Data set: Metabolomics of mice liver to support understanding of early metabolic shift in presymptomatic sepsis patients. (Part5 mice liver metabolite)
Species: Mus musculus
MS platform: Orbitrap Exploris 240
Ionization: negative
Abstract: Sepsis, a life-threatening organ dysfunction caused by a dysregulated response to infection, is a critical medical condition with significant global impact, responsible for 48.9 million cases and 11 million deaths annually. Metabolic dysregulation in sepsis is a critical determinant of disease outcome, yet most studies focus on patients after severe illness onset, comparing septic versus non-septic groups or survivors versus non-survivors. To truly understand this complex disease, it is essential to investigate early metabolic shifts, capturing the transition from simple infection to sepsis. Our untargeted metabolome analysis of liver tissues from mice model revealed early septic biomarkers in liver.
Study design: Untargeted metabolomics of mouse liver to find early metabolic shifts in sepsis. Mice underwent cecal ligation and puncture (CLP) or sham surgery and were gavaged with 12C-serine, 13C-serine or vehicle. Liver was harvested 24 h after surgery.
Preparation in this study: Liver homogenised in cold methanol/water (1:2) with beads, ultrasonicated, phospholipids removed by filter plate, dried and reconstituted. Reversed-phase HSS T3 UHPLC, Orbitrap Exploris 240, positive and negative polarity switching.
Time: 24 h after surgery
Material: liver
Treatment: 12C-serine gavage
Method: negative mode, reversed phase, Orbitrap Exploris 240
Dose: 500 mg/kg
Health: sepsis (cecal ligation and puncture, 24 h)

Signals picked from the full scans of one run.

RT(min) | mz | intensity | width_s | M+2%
2.61 | 133.907 | 9.7e4 | 9 | -
2.61 | 283.856 | 7.7e4 | 79 | -
2.62 | 254.897 | 1.5e5 | 4 | -
2.62 | 272.958 | 1.3e5 | 4 | -
2.62 | 288.877 | 9.6e4 | 4 | -
2.62 | 298.906 | 7.8e4 | 4 | -
2.62 | 290.874 | 7.5e4 | 4 | -
2.62 | 228.968 | 7.3e4 | 4 | -
2.62 | 218.939 | 6.9e4 | 4 | -
2.62 | 216.871 | 4.6e4 | 21 | -
2.62 | 256.894 | 4.1e4 | 4 | -
2.62 | 300.903 | 4.1e4 | 4 | -
2.62 | 292.871 | 3.2e4 | 4 | -
2.62 | 234.934 | 3.0e4 | 7 | -
2.64 | 227.960 | 3.3e4 | 4 | -
2.66 | 102.934 | 8.2e4 | 29 | -
2.69 | 171.879 | 5.0e4 | 111 | -
2.70 | 210.879 | 6.5e4 | 111 | -
2.70 | 117.936 | 4.4e4 | 74 | -
2.72 | 145.941 | 4.9e4 | 58 | -
2.77 | 119.907 | 1.1e5 | 3 | -
2.77 | 101.934 | 7.0e4 | 5 | -
2.77 | 163.897 | 4.6e4 | 5 | -
2.77 | 134.895 | 4.3e4 | 5 | -
2.77 | 121.905 | 4.2e4 | 6 | -
2.85 | 307.984 | 1.4e5 | 4 | -
2.85 | 291.920 | 3.0e4 | 4 | -
2.86 | 136.902 | 5.0e4 | 110 | -
2.87 | 463.794 | 5.2e4 | 114 | -
2.89 | 133.907 | 1.3e5 | 32 | -
2.92 | 102.934 | 8.1e4 | 10 | -
2.98 | 75.009 | 4.7e4 | 333 | -
2.98 | 216.871 | 3.8e4 | 21 | -
2.98 | 469.781 | 3.0e4 | 19 | -
3.01 | 213.873 | 1.2e5 | 113 | -
3.02 | 85.946 | 1.5e5 | 3 | -
3.02 | 293.885 | 1.4e5 | 111 | -
3.02 | 119.907 | 1.3e5 | 3 | -
3.02 | 148.879 | 1.2e5 | 143 | -
3.02 | 123.878 | 1.1e5 | 98 | -
3.02 | 101.934 | 6.8e4 | 4 | -
3.02 | 130.936 | 5.7e4 | 3 | -
3.02 | 134.895 | 5.7e4 | 7 | -
3.02 | 163.897 | 5.6e4 | 3 | -
3.02 | 99.926 | 5.5e4 | 3 | -
3.02 | 115.921 | 5.2e4 | 4 | -
3.02 | 285.853 | 4.8e4 | 97 | -
3.02 | 121.905 | 4.0e4 | 4 | -
3.02 | 267.887 | 3.9e4 | 109 | -
3.02 | 257.857 | 3.6e4 | 65 | -
3.02 | 147.947 | 3.2e4 | 4 | -
3.02 | 217.871 | 2.8e4 | 111 | -
3.04 | 169.907 | 7.8e4 | 130 | -
3.08 | 646.686 | 3.0e4 | 83 | -
3.08 | 187.109 | 3.0e4 | 4 | -
3.11 | 195.907 | 3.8e4 | 125 | -
3.12 | 102.934 | 7.9e4 | 8 | -
3.12 | 657.717 | 4.1e4 | 90 | -
3.16 | 216.870 | 3.5e4 | 26 | -
3.16 | 342.825 | 3.2e4 | 81 | -
3.18 | 248.950 | 4.2e4 | 5 | -
3.18 | 160.061 | 3.1e4 | 5 | -
3.25 | 173.876 | 3.3e4 | 88 | -
3.28 | 352.854 | 8.8e4 | 111 | -
3.28 | 228.897 | 3.5e4 | 69 | -
3.31 | 133.907 | 1.2e5 | 17 | -
3.31 | 218.867 | 2.9e4 | 33 | -
3.32 | 265.890 | 1.1e5 | 90 | -
3.32 | 102.934 | 8.3e4 | 8 | -
3.35 | 242.078 | 5.8e4 | 5 | -
3.35 | 117.929 | 3.5e4 | 144 | -
3.37 | 102.933 | 6.4e4 | 3 | -
3.42 | 123.902 | 1.5e5 | 5 | -
3.43 | 611.718 | 5.0e4 | 100 | -
3.45 | 494.790 | 7.8e4 | 143 | -
3.45 | 145.941 | 5.0e4 | 43 | -
3.46 | 102.933 | 8.1e4 | 7 | -
3.46 | 461.795 | 3.7e4 | 109 | -
3.48 | 498.785 | 6.1e4 | 82 | -
3.52 | 122.894 | 6.0e4 | 143 | -
3.52 | 309.856 | 5.4e4 | 112 | -
3.53 | 91.912 | 9.3e4 | 131 | -
3.55 | 455.787 | 3.7e4 | 98 | -
3.62 | 286.973 | 3.0e4 | 4 | -
3.68 | 654.720 | 4.0e4 | 68 | -
3.71 | 133.907 | 1.1e5 | 20 | -
3.71 | 119.908 | 3.2e4 | 7 | -
3.73 | 191.867 | 3.2e4 | 114 | -
3.75 | 554.720 | 4.3e4 | 13 | -
3.82 | 155.910 | 6.0e4 | 127 | -
3.82 | 205.936 | 5.7e4 | 127 | -
3.83 | 123.902 | 1.7e5 | 4 | -
3.83 | 275.010 | 6.5e4 | 4 | -
3.83 | 276.018 | 3.8e4 | 4 | -
3.90 | 133.907 | 1.1e5 | 18 | -
3.90 | 216.871 | 3.8e4 | 26 | -
3.92 | 500.785 | 5.6e4 | 92 | -
3.95 | 208.935 | 3.0e4 | 40 | -
3.96 | 102.934 | 8.2e4 | 15 | -
4.00 | 98.907 | 4.2e4 | 11 | -
4.01 | 92.920 | 3.8e4 | 6 | -
4.02 | 399.065 | 1.3e5 | 5 | -
4.02 | 606.945 | 1.1e5 | 6 | 9
4.02 | 265.015 | 9.9e4 | 4 | -
4.02 | 158.908 | 8.8e4 | 31 | -
4.02 | 277.041 | 8.7e4 | 4 | -
4.02 | 298.050 | 7.4e4 | 4 | -
4.02 | 283.077 | 6.5e4 | 4 | -
4.02 | 343.031 | 6.3e4 | 5 | -
4.02 | 267.012 | 6.2e4 | 4 | -
4.02 | 213.918 | 6.0e4 | 6 | -
4.02 | 231.054 | 5.5e4 | 4 | -
4.02 | 87.925 | 4.4e4 | 118 | -
4.02 | 229.937 | 4.1e4 | 8 | -
4.02 | 157.931 | 3.8e4 | 6 | -
4.02 | 185.947 | 3.6e4 | 9 | -
4.02 | 106.944 | 3.5e4 | 20 | -
4.02 | 702.096 | 3.5e4 | 4 | -
4.02 | 114.918 | 3.4e4 | 20 | -
4.02 | 751.867 | 3.4e4 | 4 | -
4.02 | 302.989 | 3.4e4 | 4 | -
4.02 | 560.939 | 2.9e4 | 6 | -
4.03 | 284.066 | 1.6e5 | 4 | -
4.03 | 494.218 | 1.6e5 | 4 | -
4.03 | 241.083 | 1.4e5 | 4 | -
4.03 | 444.011 | 1.3e5 | 4 | -
4.03 | 128.878 | 1.2e5 | 7 | -
4.03 | 379.218 | 1.1e5 | 3 | -
4.03 | 276.052 | 1.0e5 | 4 | -
4.03 | 425.224 | 6.8e4 | 3 | -
4.03 | 294.088 | 6.5e4 | 4 | -
4.03 | 403.008 | 5.9e4 | 5 | -
4.03 | 370.196 | 5.5e4 | 3 | -
4.03 | 336.235 | 5.3e4 | 3 | -
4.03 | 302.063 | 5.0e4 | 4 | -
4.03 | 493.211 | 4.9e4 | 3 | -
4.03 | 432.011 | 4.8e4 | 5 | -
4.03 | 189.858 | 4.8e4 | 7 | -
4.03 | 448.212 | 4.6e4 | 4 | -
4.03 | 278.049 | 4.4e4 | 3 | -
4.03 | 288.081 | 3.9e4 | 4 | -
4.03 | 300.992 | 3.8e4 | 4 | -
4.03 | 320.864 | 3.6e4 | 58 | -
4.03 | 266.023 | 3.2e4 | 4 | -
4.03 | 434.011 | 3.0e4 | 4 | -
4.04 | 136.863 | 1.3e5 | 24 | -
4.04 | 187.861 | 8.1e4 | 6 | -
4.04 | 183.848 | 4.5e4 | 9 | -
4.04 | 274.038 | 4.1e4 | 5 | -
4.04 | 258.916 | 3.8e4 | 9 | -
4.04 | 238.858 | 3.4e4 | 9 | -
4.05 | 248.887 | 4.5e4 | 7 | -
4.05 | 185.845 | 3.6e4 | 6 | -
4.05 | 172.830 | 3.5e4 | 12 | -
4.05 | 149.887 | 2.9e4 | 8 | -
4.12 | 216.870 | 3.4e4 | 13 | -
4.13 | 242.887 | 9.2e4 | 13 | -
4.13 | 145.881 | 6.4e4 | 9 | -
4.13 | 157.863 | 5.5e4 | 7 | -
4.14 | 181.907 | 3.5e4 | 11 | -
4.14 | 119.907 | 3.2e4 | 7 | -
4.15 | 275.919 | 1.0e5 | 17 | -
4.15 | 125.899 | 6.2e4 | 142 | -
4.15 | 227.901 | 4.4e4 | 130 | -
4.17 | 465.787 | 1.5e5 | 119 | -
4.17 | 496.790 | 5.6e4 | 128 | -
4.17 | 509.797 | 3.7e4 | 21 | -
4.17 | 191.936 | 3.0e4 | 11 | -
4.18 | 143.935 | 1.6e5 | 100 | -
4.18 | 656.715 | 1.3e5 | 13 | -
4.18 | 133.907 | 1.2e5 | 12 | -
4.18 | 276.018 | 1.1e5 | 5 | -
4.18 | 252.916 | 9.6e4 | 16 | -
4.18 | 274.859 | 8.6e4 | 146 | -
4.18 | 160.893 | 5.9e4 | 33 | -
4.18 | 159.894 | 5.4e4 | 17 | -
4.18 | 237.930 | 5.2e4 | 17 | -
4.18 | 161.926 | 4.1e4 | 20 | -
4.18 | 210.885 | 4.1e4 | 6 | -
4.18 | 161.894 | 3.8e4 | 12 | -
4.18 | 263.866 | 3.8e4 | 142 | -
4.18 | 190.888 | 3.6e4 | 23 | -
4.18 | 151.897 | 3.6e4 | 127 | -
4.18 | 158.893 | 3.5e4 | 17 | -
4.18 | 212.882 | 3.3e4 | 6 | -
4.19 | 223.902 | 1.5e5 | 28 | -
4.19 | 342.997 | 1.1e5 | 4 | -
4.19 | 220.909 | 8.2e4 | 16 | -
4.19 | 264.981 | 7.6e4 | 4 | -
4.19 | 103.920 | 6.6e4 | 132 | -
4.19 | 141.912 | 6.5e4 | 28 | -
4.19 | 596.882 | 6.3e4 | 4 | -
4.19 | 389.003 | 6.3e4 | 4 | -
4.19 | 433.949 | 5.1e4 | 4 | -
4.19 | 231.020 | 4.9e4 | 4 | -
4.19 | 321.015 | 4.6e4 | 4 | -
4.19 | 203.890 | 4.3e4 | 18 | -
4.19 | 360.099 | 3.9e4 | 3 | -
4.19 | 741.804 | 3.4e4 | 5 | -
4.19 | 93.909 | 3.3e4 | 128 | -
4.19 | 164.895 | 3.2e4 | 17 | -
4.19 | 315.864 | 3.0e4 | 14 | -
4.19 | 254.952 | 2.9e4 | 4 | -
4.20 | 162.893 | 8.8e4 | 17 | -
4.20 | 455.758 | 3.8e4 | 14 | -
4.20 | 392.945 | 3.4e4 | 5 | -
4.21 | 159.869 | 4.7e4 | 6 | -
4.21 | 163.929 | 3.8e4 | 5 | -
4.23 | 236.930 | 1.5e5 | 55 | -
4.23 | 303.913 | 1.4e5 | 16 | -
4.23 | 248.904 | 1.3e5 | 27 | -
4.23 | 102.934 | 7.9e4 | 78 | -
4.23 | 500.785 | 5.5e4 | 11 | -
4.23 | 146.931 | 5.2e4 | 109 | -
4.23 | 156.895 | 4.2e4 | 55 | -
4.23 | 150.876 | 3.6e4 | 142 | -
4.23 | 469.781 | 3.6e4 | 12 | -
4.24 | 238.875 | 1.5e5 | 27 | -
4.24 | 293.885 | 1.4e5 | 27 | -
4.24 | 453.786 | 7.2e4 | 59 | -
4.24 | 498.785 | 6.0e4 | 13 | -
4.24 | 295.882 | 4.0e4 | 26 | -
4.27 | 274.974 | 5.1e4 | 3 | -
4.29 | 257.914 | 8.5e4 | 165 | -
4.29 | 234.956 | 6.6e4 | 3 | -
4.29 | 279.954 | 6.2e4 | 3 | -
4.29 | 380.886 | 6.2e4 | 3 | -
4.29 | 426.892 | 4.0e4 | 3 | -
4.29 | 130.051 | 4.0e4 | 4 | -
4.29 | 397.889 | 3.4e4 | 3 | -
4.29 | 264.945 | 3.2e4 | 3 | -
4.29 | 325.959 | 3.1e4 | 3 | -
4.30 | 232.930 | 1.2e5 | 6 | -
4.30 | 234.928 | 7.1e4 | 5 | -
4.30 | 255.936 | 3.5e4 | 4 | -
4.32 | 117.019 | 3.5e4 | 4 | -
4.33 | 197.890 | 6.1e4 | 13 | -
4.33 | 153.900 | 4.8e4 | 13 | -
4.33 | 178.880 | 4.2e4 | 12 | -
4.36 | 283.856 | 6.9e4 | 13 | -
4.36 | 285.853 | 5.2e4 | 7 | -
4.37 | 253.965 | 4.3e4 | 8 | -
4.38 | 137.036 | 9.1e4 | 3 | -
4.38 | 218.067 | 8.4e4 | 3 | -
4.40 | 217.119 | 7.0e4 | 3 | -
4.41 | 210.885 | 5.1e4 | 13 | -
4.41 | 98.907 | 4.6e4 | 14 | -
4.41 | 212.882 | 3.8e4 | 14 | -
4.41 | 180.066 | 3.3e4 | 4 | -
4.41 | 324.989 | 3.1e4 | 3 | -
4.41 | 350.937 | 3.0e4 | 3 | -
4.43 | 136.863 | 1.3e5 | 14 | -
4.44 | 123.902 | 1.5e5 | 12 | -
4.45 | 133.907 | 9.8e4 | 12 | -
4.47 | 201.889 | 3.6e4 | 11 | -
4.49 | 167.928 | 5.8e4 | 10 | -
4.51 | 193.944 | 8.6e4 | 4 | -
4.51 | 664.057 | 8.3e4 | 3 | -
4.51 | 203.973 | 7.7e4 | 4 | -
4.51 | 633.127 | 6.3e4 | 3 | -
4.51 | 667.064 | 5.5e4 | 3 | -
4.51 | 250.911 | 5.0e4 | 3 | -
4.51 | 231.899 | 4.1e4 | 4 | -
4.51 | 260.940 | 4.1e4 | 3 | -
4.51 | 305.921 | 3.9e4 | 3 | -
4.51 | 315.950 | 3.2e4 | 4 | -
4.52 | 219.009 | 8.1e4 | 4 | -
4.52 | 248.887 | 7.1e4 | 6 | -
4.52 | 149.887 | 5.0e4 | 12 | -
4.52 | 191.020 | 4.9e4 | 13 | -
4.52 | 258.916 | 4.7e4 | 19 | -
4.52 | 235.939 | 3.7e4 | 7 | -
4.52 | 163.929 | 3.4e4 | 12 | -
4.52 | 287.916 | 3.4e4 | 3 | -
4.52 | 195.941 | 3.3e4 | 3 | -
4.53 | 369.099 | 6.8e4 | 3 | -
4.53 | 228.960 | 3.3e4 | 22 | -
4.56 | 250.922 | 1.5e5 | 3 | -
4.56 | 265.019 | 1.4e5 | 3 | -
4.56 | 286.928 | 1.1e5 | 3 | -
4.56 | 313.959 | 1.0e5 | 3 | -
4.56 | 276.899 | 8.9e4 | 3 | -
4.56 | 108.020 | 7.3e4 | 2 | -
4.56 | 278.896 | 5.3e4 | 3 | -
4.56 | 396.881 | 4.3e4 | 3 | -
4.56 | 288.925 | 4.3e4 | 3 | -
4.56 | 341.954 | 3.1e4 | 3 | -
4.57 | 271.931 | 3.5e4 | 3 | -
4.60 | 488.917 | 1.6e5 | 3 | -
4.60 | 371.921 | 1.4e5 | 3 | -
4.60 | 331.036 | 1.0e5 | 2 | -
4.60 | 332.959 | 9.2e4 | 3 | -
4.60 | 375.960 | 8.3e4 | 3 | -
4.60 | 111.020 | 8.3e4 | 3 | -
4.60 | 365.932 | 8.2e4 | 3 | -
4.60 | 400.962 | 7.9e4 | 3 | -
4.60 | 455.973 | 6.2e4 | 3 | -
4.60 | 490.918 | 6.0e4 | 3 | -
4.60 | 437.967 | 6.0e4 | 3 | -
4.60 | 442.912 | 5.2e4 | 2 | -
4.61 | 407.052 | 1.6e5 | 3 | -
4.61 | 136.863 | 1.6e5 | 28 | -
4.61 | 385.990 | 1.1e5 | 3 | -
4.61 | 383.990 | 6.9e4 | 3 | -
4.61 | 427.939 | 6.3e4 | 3 | -
4.61 | 410.974 | 5.5e4 | 3 | -
4.61 | 394.946 | 3.4e4 | 3 | -
4.64 | 103.040 | 1.5e5 | 4 | -
4.66 | 153.913 | 9.1e4 | 25 | -
4.66 | 133.907 | 9.0e4 | 5 | -
4.66 | 245.114 | 4.2e4 | 5 | -
4.69 | 210.885 | 5.0e4 | 28 | -
4.70 | 226.900 | 4.9e4 | 10 | -
4.72 | 159.869 | 7.4e4 | 23 | -
4.72 | 178.880 | 5.3e4 | 21 | -
4.73 | 161.046 | 1.2e5 | 3 | -
4.73 | 249.934 | 6.1e4 | 3 | -
4.73 | 259.963 | 3.5e4 | 3 | -
4.74 | 326.830 | 1.6e5 | 11 | -
4.74 | 172.868 | 1.5e5 | 25 | -
4.74 | 128.878 | 1.4e5 | 22 | -
4.74 | 182.897 | 8.8e4 | 25 | -
4.74 | 193.877 | 7.6e4 | 24 | -
4.74 | 240.855 | 5.0e4 | 10 | -
4.75 | 231.135 | 9.3e4 | 3 | -
4.75 | 153.900 | 8.0e4 | 23 | -
4.75 | 149.887 | 6.2e4 | 20 | -
4.75 | 163.929 | 4.2e4 | 10 | -
4.75 | 292.167 | 3.6e4 | 3 | -
4.77 | 221.842 | 1.7e5 | 26 | -
4.78 | 255.822 | 1.0e5 | 26 | -
4.78 | 257.819 | 9.2e4 | 19 | -
4.79 | 298.070 | 1.2e5 | 3 | -
4.79 | 265.851 | 6.6e4 | 26 | -
4.80 | 137.036 | 3.1e4 | 18 | -
4.83 | 173.926 | 7.9e4 | 18 | -
4.83 | 133.907 | 7.1e4 | 10 | -
4.83 | 265.890 | 6.7e4 | 17 | -
4.83 | 230.843 | 6.3e4 | 24 | -
4.83 | 216.871 | 3.6e4 | 17 | -
4.86 | 246.965 | 4.2e4 | 61 | -
4.86 | 556.720 | 3.8e4 | 14 | -
4.87 | 129.867 | 1.4e5 | 24 | -
4.87 | 123.878 | 1.1e5 | 24 | -
4.87 | 656.715 | 1.0e5 | 13 | -
4.87 | 133.907 | 9.6e4 | 4 | -
4.87 | 213.873 | 9.6e4 | 24 | -
4.87 | 303.913 | 7.7e4 | 18 | -
4.87 | 226.900 | 6.2e4 | 16 | -
4.89 | 146.935 | 3.3e4 | 19 | -
4.90 | 207.919 | 4.3e4 | 26 | -
4.90 | 404.846 | 3.3e4 | 11 | -
4.91 | 521.774 | 4.0e4 | 26 | -
4.91 | 486.787 | 3.2e4 | 23 | -
4.92 | 248.904 | 9.1e4 | 26 | -
4.92 | 361.961 | 7.9e4 | 3 | -
4.92 | 259.130 | 6.2e4 | 3 | -
4.92 | 371.990 | 5.6e4 | 3 | -
4.92 | 224.895 | 4.2e4 | 17 | -
4.92 | 169.907 | 3.8e4 | 26 | -
4.95 | 197.890 | 8.8e4 | 24 | -
4.95 | 328.828 | 6.6e4 | 24 | -
4.95 | 316.801 | 5.9e4 | 18 | -
4.95 | 98.907 | 4.2e4 | 26 | -
4.95 | 318.798 | 3.9e4 | 6 | -
4.95 | 349.836 | 3.9e4 | 6 | -
4.96 | 133.907 | 8.4e4 | 3 | -
4.97 | 238.875 | 1.4e5 | 24 | -
4.97 | 187.873 | 1.3e5 | 24 | -
4.97 | 199.899 | 1.2e5 | 26 | -
4.97 | 283.856 | 7.7e4 | 17 | -
4.97 | 165.844 | 7.4e4 | 24 | -
4.97 | 157.899 | 4.5e4 | 17 | -
4.97 | 157.863 | 4.2e4 | 13 | -
4.97 | 171.879 | 3.9e4 | 24 | -
4.97 | 203.844 | 3.8e4 | 23 | -
4.97 | 119.908 | 3.6e4 | 9 | -
4.98 | 100.934 | 1.7e5 | 6 | -
4.98 | 123.902 | 1.5e5 | 24 | -
4.98 | 148.879 | 1.2e5 | 18 | -
4.98 | 167.928 | 1.1e5 | 18 | -
4.98 | 476.093 | 1.0e5 | 3 | -
4.98 | 197.808 | 1.0e5 | 24 | -
4.98 | 223.902 | 9.9e4 | 26 | -
4.98 | 293.885 | 9.8e4 | 17 | -
4.98 | 189.870 | 8.7e4 | 24 | -
4.98 | 195.811 | 8.4e4 | 23 | -
4.98 | 201.889 | 8.1e4 | 19 | -
4.98 | 91.912 | 7.3e4 | 14 | -
4.98 | 242.888 | 6.2e4 | 24 | -
4.98 | 213.915 | 6.2e4 | 18 | -
4.98 | 143.884 | 6.0e4 | 24 | -
4.98 | 240.872 | 5.7e4 | 18 | -
4.98 | 285.853 | 5.0e4 | 17 | -
4.98 | 122.894 | 5.0e4 | 17 | -
4.98 | 158.908 | 4.6e4 | 25 | -
4.98 | 279.906 | 4.6e4 | 16 | -
4.98 | 199.805 | 4.4e4 | 8 | -
4.98 | 210.879 | 4.3e4 | 7 | -
4.98 | 185.875 | 3.8e4 | 5 | -
